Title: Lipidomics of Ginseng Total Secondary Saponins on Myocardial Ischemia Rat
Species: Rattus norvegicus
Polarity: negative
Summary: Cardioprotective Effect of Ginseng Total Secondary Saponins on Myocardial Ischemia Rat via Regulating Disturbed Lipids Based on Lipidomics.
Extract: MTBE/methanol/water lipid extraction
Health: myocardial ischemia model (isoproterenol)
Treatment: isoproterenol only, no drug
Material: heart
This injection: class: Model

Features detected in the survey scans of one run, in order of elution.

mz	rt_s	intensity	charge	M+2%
723.503	199	1.1e4	1	-
826.558	204	6.2e3	-	-
904.575	205	2.9e3	-	-
949.672	210	1.1e4	1	-
867.294	229	3.5e3	-	-
949.672	250	1.7e3	-	-
949.673	304	1.2e3	-	-
874.274	326	3.9e3	-	-
713.474	330	1.7e3	-	-
949.672	330	1.6e3	-	-
717.314	331	3.4e3	-	-
853.579	335	1.9e3	-	-
843.251	337	3.6e3	-	-
699.304	337	3.1e3	-	-
740.493	339	1.7e3	-	-
842.247	347	7.9e3	-	-
832.219	347	2.8e3	-	-
798.221	356	3.2e3	-	-
713.474	356	1.8e3	-	-
764.178	369	2.8e3	-	-
599.240	380	3.6e3	-	-
509.337	385	2.6e3	-	-
766.195	387	6.2e3	-	-
832.182	388	2.9e3	-	-
575.240	389	7.7e3	-	-
597.222	389	2.1e3	-	-
601.231	393	4.1e3	-	-
661.245	393	2.1e3	-	-
601.245	394	1.1e4	1	-
661.296	394	1.6e3	-	-
867.411	396	6.6e3	-	-
709.276	396	2.2e3	-	-
751.246	397	1.1e4	1	-
889.393	397	3.6e3	-	-
830.571	397	2.3e3	-	-
685.275	398	5.3e3	1	67
819.234	398	3.2e3	-	-
759.362	399	1.1e4	1	-
601.106	399	1.3e3	-	-
828.570	401	2.6e3	-	-
715.298	401	1.4e3	-	-
623.210	401	1.3e3	-	-
623.193	401	8.1e2	-	-
602.235	402	1.6e3	-	-
426.789	402	1.4e3	-	-
601.073	402	9.8e2	-	-
827.200	403	4.5e3	-	-
681.195	403	2.9e3	-	-
627.251	404	1.0e4	-	-
639.211	404	3.1e3	-	-
661.250	404	1.2e3	-	-
759.212	405	1.1e4	1	-
649.255	405	9.5e3	1	-
512.300	405	8.7e3	-	-
685.208	405	4.5e3	1	-
647.237	405	1.9e3	-	-
686.233	406	4.6e3	-	-
753.195	406	2.9e3	-	-
895.187	406	2.8e3	-	-
623.213	406	2.5e3	-	-
708.215	406	2.1e3	-	-
623.261	406	1.2e3	-	-
899.416	408	6.8e3	1	-
921.399	408	4.0e3	-	-
671.237	408	1.4e3	-	-
601.382	408	1.0e3	-	-
601.433	408	7.6e2	-	-
727.335	409	7.1e3	1	-
433.236	409	3.1e3	-	-
751.246	410	2.5e3	-	-
602.311	410	1.0e3	-	-
602.247	411	3.5e3	-	-
838.594	411	2.2e3	-	-
602.340	411	1.0e3	-	-
919.498	414	1.3e3	-	-
654.303	415	8.5e3	1	-
677.209	415	1.7e3	-	-
569.274	415	1.7e3	-	-
609.221	416	4.4e3	-	-
602.248	416	1.8e3	-	-
512.300	417	1.2e4	1	-
805.411	417	3.1e3	-	-
734.169	419	3.9e3	1	-
759.362	420	1.0e4	1	-
566.251	420	5.9e3	-	-
609.221	420	4.7e3	-	-
562.316	421	1.1e4	1	-
630.302	421	3.3e3	-	-
522.263	422	4.5e3	-	-
800.156	422	3.5e3	-	-
791.491	422	3.5e3	1	-
731.264	423	6.3e3	-	-
711.277	423	3.9e3	-	-
554.289	423	1.5e3	-	-
1100.766	424	4.7e3	-	-
606.302	425	1.1e4	-	-
987.681	425	8.0e3	1	-
674.290	425	3.4e3	-	-
651.271	425	3.3e3	-	-
755.264	426	1.3e4	1	-
966.663	426	9.8e3	1	-
618.318	426	7.6e3	1	-
704.267	426	2.8e3	-	-
823.252	427	4.3e3	-	-
474.263	427	3.3e3	-	-
736.480	427	2.3e3	-	-
636.256	428	5.7e3	-	-
949.672	428	2.6e3	-	-
849.566	428	2.0e3	-	-
590.250	429	1.2e4	-	-
658.238	429	6.1e3	-	-
939.643	429	6.1e3	1	-
577.256	429	3.6e3	-	-
542.251	429	3.3e3	-	-
627.270	431	6.6e3	-	-
450.263	431	3.9e3	-	-
702.225	431	1.8e3	-	-
426.788	431	1.7e3	-	-
663.291	432	1.4e4	1	-
634.238	432	6.6e3	-	-
829.559	432	4.3e3	-	-
918.495	432	3.3e3	1	-
481.258	432	2.0e3	-	-
612.255	433	6.7e3	-	-
685.274	433	3.5e3	-	-
731.264	434	6.6e3	-	-
904.575	434	3.6e3	-	-
627.408	434	1.7e3	-	-
558.285	435	3.0e3	-	-
755.264	436	1.4e4	-	-
823.252	436	4.6e3	-	-
677.248	436	2.0e3	-	-
645.288	436	1.7e3	-	-
1112.608	437	4.1e3	-	-
674.290	437	3.5e3	-	-
797.317	437	2.5e3	-	-
606.302	438	1.4e4	1	-
645.304	438	1.3e4	1	-
931.466	438	6.0e3	-	-
469.236	438	5.7e3	-	-
526.316	438	4.9e3	-	-
804.486	438	4.6e3	-	-
913.433	439	2.6e3	-	-
537.223	439	2.6e3	-	-
693.240	439	2.1e3	-	-
501.240	440	6.3e3	-	-
727.335	440	5.0e3	-	-
542.250	440	3.9e3	-	-
623.260	440	2.6e3	-	-
503.236	440	2.5e3	-	-
625.252	441	6.8e3	1	-
643.248	441	4.2e3	-	-
675.292	441	2.9e3	-	-
662.331	441	2.3e3	-	-
601.231	441	1.8e3	-	-
989.638	441	1.2e3	-	-
571.289	443	8.1e3	-	-
450.263	443	7.6e3	-	-
1074.607	444	5.9e3	-	-
700.305	445	1.3e4	-	-
552.309	445	1.3e4	-	-
570.283	445	9.3e3	-	-
629.320	445	7.3e3	-	-
830.501	445	5.9e3	-	-
602.301	445	4.4e3	-	-
622.288	445	2.4e3	-	-
1199.651	446	1.4e4	-	-
581.320	446	8.9e3	-	-
1131.619	446	5.1e3	1	-
554.302	446	3.3e3	-	-
621.304	447	6.6e3	-	-
1175.650	448	1.1e4	-	-
596.298	448	8.5e3	-	-
605.320	449	7.8e3	-	-
645.304	449	7.4e3	-	-
565.832	449	4.2e3	-	-
1043.571	450	8.8e3	-	-
632.340	450	1.5e3	-	-
533.804	451	6.3e3	-	-
525.269	451	5.3e3	-	-
1050.605	452	1.4e4	1	-
1071.544	452	1.1e4	-	-
507.262	452	4.4e3	-	-
570.283	454	9.7e3	-	-
524.225	454	3.3e3	-	-
1092.613	455	1.1e4	-	-
552.309	455	8.2e3	-	-
680.316	456	6.5e3	-	-
1087.598	457	1.1e4	1	-
596.298	457	8.5e3	-	-
621.303	458	1.0e4	-	-
1025.491	458	2.8e3	-	-
521.805	459	6.9e3	-	-
527.285	460	5.8e3	-	-
1111.597	461	1.3e4	1	-
593.268	461	1.3e4	-	-
524.295	461	9.0e3	1	-
657.320	461	7.7e3	-	-
1072.547	461	7.6e3	-	-
572.298	461	7.4e3	-	-
524.303	461	7.2e3	-	-
524.252	461	6.1e3	-	-
524.307	461	5.7e3	-	-
524.315	461	5.5e3	-	-
1043.537	461	4.6e3	-	-
1050.528	461	3.7e3	-	-
1044.697	461	2.3e3	-	-
1093.625	462	9.9e3	-	-
826.557	463	1.4e4	-	-
1014.581	463	1.3e4	-	-
1001.522	463	6.2e3	-	-
544.265	464	1.3e4	1	-
1001.496	464	5.0e3	-	-
934.520	465	1.2e4	-	-
563.238	465	9.3e3	-	-
1018.517	465	6.8e3	-	-
498.267	465	6.7e3	-	-
929.493	466	9.5e3	-	-
905.494	466	9.5e3	-	-
826.470	467	9.9e3	-	-
943.476	467	6.7e3	-	-
1022.549	467	1.1e4	-	-
486.268	467	8.7e3	-	-
483.754	467	8.0e3	-	-
528.300	467	7.4e3	-	-
797.442	468	1.1e4	-	-
971.608	468	8.6e3	1	-
1030.540	468	6.1e3	-	-
471.231	468	4.3e3	-	-
471.259	468	4.0e3	-	-
967.554	468	3.8e3	-	-
471.754	469	1.3e4	-	-
471.234	469	8.1e3	-	-
497.258	469	6.4e3	-	-
447.241	469	6.1e3	-	-
1069.561	469	6.0e3	-	-
471.264	469	4.0e3	-	-
471.289	469	3.8e3	-	-
495.239	469	3.6e3	-	-
471.223	469	2.8e3	-	-
472.265	469	2.5e3	-	-
1010.568	470	1.1e4	-	-
979.529	470	3.8e3	-	-
1034.570	471	1.4e4	1	-
609.320	471	8.8e3	-	-
951.494	471	5.2e3	-	-
965.490	472	1.1e4	1	-
931.530	472	8.0e3	-	-
917.491	472	5.8e3	-	-
1149.756	472	4.9e3	-	-
1045.560	472	3.7e3	-	-
515.258	472	3.6e3	-	-
658.332	473	3.9e3	-	-
1046.627	473	2.1e3	-	-
981.545	474	6.9e3	-	-
607.225	474	6.5e3	-	-
682.332	474	6.5e3	-	-
957.541	474	4.4e3	-	-
534.283	474	3.8e3	-	-
556.228	474	3.5e3	-	-
601.210	474	1.4e3	-	-
900.537	475	7.1e3	-	-
520.265	475	5.3e3	-	-
527.288	475	5.1e3	-	-
603.269	475	5.0e3	-	-
551.259	475	4.5e3	-	-
939.642	475	4.1e3	-	-
1096.645	475	3.1e3	-	-
612.330	475	2.8e3	-	-
1075.576	477	1.2e4	1	-
662.267	477	1.0e4	-	-
1036.589	477	9.9e3	1	-
570.281	477	4.2e3	-	-
966.661	477	3.9e3	-	-
730.255	477	3.0e3	-	-
642.340	478	1.2e4	-	-
854.579	478	1.1e4	1	-
577.275	478	7.1e3	-	-
503.297	478	5.9e3	-	-
1095.642	478	5.0e3	-	-
1071.641	478	4.8e3	-	-
483.251	478	2.2e3	-	-
623.236	480	1.9e3	-	-
530.301	481	1.2e4	1	35
995.610	481	8.7e3	1	-
1004.620	481	8.1e3	-	-
666.340	481	7.5e3	-	-
1109.678	482	8.9e3	1	-
647.319	482	6.3e3	-	-
557.287	482	6.3e3	-	-
1096.587	482	5.0e3	-	-
791.489	482	2.7e3	-	-
1085.678	483	1.1e4	1	-
670.287	483	4.0e3	-	-
624.291	483	3.6e3	-	-
744.291	483	3.4e3	-	-
598.287	483	2.9e3	-	-
1060.585	484	7.6e3	1	-
565.254	485	1.4e4	1	-
1129.666	485	1.0e4	1	-
584.298	485	4.3e3	-	-
1024.568	486	7.4e3	-	-
1015.597	486	6.9e3	1	-
904.570	486	4.0e3	-	-
1021.593	486	2.7e3	-	-
828.553	487	9.5e3	-	-
642.340	488	1.1e4	-	-
955.579	488	7.1e3	-	-
570.280	488	5.7e3	-	-
1024.646	488	5.5e3	-	-
666.058	488	5.0e3	-	-
585.304	488	4.4e3	-	-
486.813	488	3.4e3	-	-
610.352	488	3.4e3	-	-
696.303	488	2.5e3	-	-
862.521	489	1.4e4	-	-
962.573	489	1.2e4	1	-
927.545	489	1.0e4	-	-
997.626	489	8.9e3	1	-
1155.682	489	7.4e3	-	-
588.252	489	7.2e3	-	-
1093.651	489	2.4e3	-	-
702.320	490	1.3e4	-	-
930.583	490	1.3e4	-	-
583.335	490	1.0e4	1	-
640.361	490	6.4e3	-	-
1036.588	490	2.9e3	-	-
583.324	490	2.7e3	-	-
577.275	491	1.2e4	-	-
968.599	491	2.3e3	-	-
931.578	492	1.4e4	1	-
510.284	492	2.8e3	-	-
587.238	492	2.6e3	-	-
949.669	492	2.5e3	-	-
933.546	493	1.2e4	1	-
939.641	493	5.2e3	-	-
495.251	493	3.2e3	-	-
957.594	494	1.1e4	1	-
552.309	494	1.1e4	-	-
926.552	494	9.8e3	1	-
918.583	494	9.2e3	1	-
833.494	494	6.8e3	1	-
526.285	494	5.3e3	-	-
1025.512	494	3.4e3	-	-
948.535	494	2.9e3	-	-
1000.567	494	2.2e3	-	-
897.525	495	1.4e4	1	-
423.755	495	1.2e4	-	-
972.533	495	9.8e3	1	-
559.226	495	8.3e3	-	-
937.478	495	7.9e3	-	-
895.510	495	3.4e3	-	-
966.659	496	6.4e3	-	-
526.286	496	5.2e3	-	-
474.270	496	4.0e3	-	-
919.509	496	2.7e3	-	-
566.128	496	1.7e3	-	-
1047.491	496	1.3e3	-	-
1101.756	497	1.0e4	1	-
634.306	497	1.5e3	-	-
1137.709	498	7.9e3	-	-
684.348	498	7.9e3	-	-
1080.573	498	6.0e3	-	-
472.299	498	6.0e3	-	-
423.233	498	1.9e3	-	-
921.526	499	7.5e3	-	-
716.473	499	3.0e3	-	-
617.285	499	2.4e3	-	-
567.314	499	2.1e3	-	-
702.320	500	1.3e4	1	-
583.335	500	1.1e4	-	-
1155.681	500	9.7e3	1	-
624.304	500	2.3e3	-	-
1018.615	501	7.4e3	1	-
565.254	501	4.3e3	1	-
974.550	501	4.1e3	-	-
651.323	501	2.7e3	-	-
1067.628	502	7.3e3	1	-
860.548	502	6.8e3	-	-
1117.645	502	6.6e3	1	-
1047.698	502	6.1e3	-	-
1026.584	502	4.9e3	-	-
587.238	502	3.0e3	-	-
904.606	502	2.9e3	-	-
976.568	503	6.1e3	1	-
868.516	503	5.9e3	-	-
1009.662	503	4.4e3	1	-
572.315	503	3.3e3	-	-
1029.592	505	1.2e4	1	-
959.646	505	9.8e3	1	-
502.293	505	7.7e3	-	-
1130.787	505	5.7e3	1	-
594.338	505	5.6e3	-	-
435.251	505	3.5e3	-	-
495.251	505	3.1e3	-	-
506.314	505	1.2e3	-	-
614.267	506	1.3e4	1	-
827.561	506	1.1e4	1	-
818.500	506	1.1e4	1	-
1017.704	506	8.7e3	1	-
